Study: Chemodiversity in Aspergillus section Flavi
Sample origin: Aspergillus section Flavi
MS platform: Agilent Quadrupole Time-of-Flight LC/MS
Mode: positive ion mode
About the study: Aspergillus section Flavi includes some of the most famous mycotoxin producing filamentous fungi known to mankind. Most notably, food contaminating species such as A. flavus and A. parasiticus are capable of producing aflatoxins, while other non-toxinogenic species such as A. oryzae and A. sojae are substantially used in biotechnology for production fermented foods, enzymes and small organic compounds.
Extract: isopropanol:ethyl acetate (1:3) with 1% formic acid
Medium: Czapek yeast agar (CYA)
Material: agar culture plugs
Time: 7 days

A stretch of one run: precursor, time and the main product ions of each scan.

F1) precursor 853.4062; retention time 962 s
629.254	100
853.410	51
612.251	18
390.115	11
205.135	10
207.149	10
467.209	9
502.225	9
441.196	7
568.231	6

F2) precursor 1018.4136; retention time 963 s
1018.416	100
356.163	16
1000.409	11
756.287	10
638.186	9
639.200	7
446.106	7
373.165	6
229.096	5
430.107	4

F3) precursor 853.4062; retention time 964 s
629.256	100
853.410	77
612.255	20
467.211	20
485.222	15
502.224	15
207.148	12
277.063	8
516.157	7
611.245	7

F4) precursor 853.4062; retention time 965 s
629.256	100
853.408	78
612.253	18
467.209	14
485.221	13
207.149	11
594.242	11
277.062	9
205.133	8
502.223	8

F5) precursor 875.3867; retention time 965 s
373.164	100
875.387	78
356.162	45
292.092	8
629.249	5
229.129	4
97.100	4
245.127	4
262.080	4
217.104	3

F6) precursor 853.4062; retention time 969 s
629.253	100
853.410	60
207.149	35
485.220	22
612.248	21
467.208	14
594.242	13
205.133	10
425.163	10
333.042	9

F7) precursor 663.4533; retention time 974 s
495.266	100
439.203	46
383.139	17
57.069	10
551.327	7
496.271	4
327.075	3
251.043	2

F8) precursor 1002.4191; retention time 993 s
1002.418	100
373.164	22
756.287	11
485.332	7
356.166	7
722.241	4
355.153	3
446.104	2
356.137	2
344.162	2

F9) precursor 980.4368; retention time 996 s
980.441	100
756.286	80
629.259	11
757.290	7
656.298	4
758.791	3
333.142	3
756.442	2
783.480	2

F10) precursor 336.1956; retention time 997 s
336.197	100
200.069	72
254.120	26
214.089	23
319.230	8
269.130	7
67.053	6
200.098	6
224.071	4
228.095	2

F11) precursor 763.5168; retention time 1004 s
101.070	100
763.521	39
59.059	14

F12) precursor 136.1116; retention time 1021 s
136.112	100
121.087	24

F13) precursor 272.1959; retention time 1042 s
272.198	100
185.128	24
144.981	13
185.198	1

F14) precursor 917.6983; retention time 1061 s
101.069	100
849.652	56
619.433	42
857.739	9

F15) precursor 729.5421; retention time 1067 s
729.546	100
319.225	98
428.291	49
133.062	44
381.313	28
337.238	28
427.286	28
449.302	21
433.308	17
261.150	17

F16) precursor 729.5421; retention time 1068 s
729.541	100
319.225	54
428.289	40
357.202	27
433.308	19
449.303	13
247.129	12
427.280	11
97.075	6
323.233	6

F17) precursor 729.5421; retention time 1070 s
729.541	100
428.288	91
319.223	31
406.301	21
427.283	20
433.307	15
133.066	11
491.782	8
189.087	8
661.598	7

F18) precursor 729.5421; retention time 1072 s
729.544	100
383.180	5
449.299	3
723.021	1
724.936	1

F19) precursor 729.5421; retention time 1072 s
729.543	100
409.183	17
451.293	16
254.097	11
537.273	11
276.137	10
319.221	8
427.936	8
695.531	7
151.076	6

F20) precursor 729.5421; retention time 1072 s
427.284	100
729.539	66
211.171	62
97.100	43
428.287	40
433.305	35
430.041	26
319.226	26
426.437	25
181.084	23
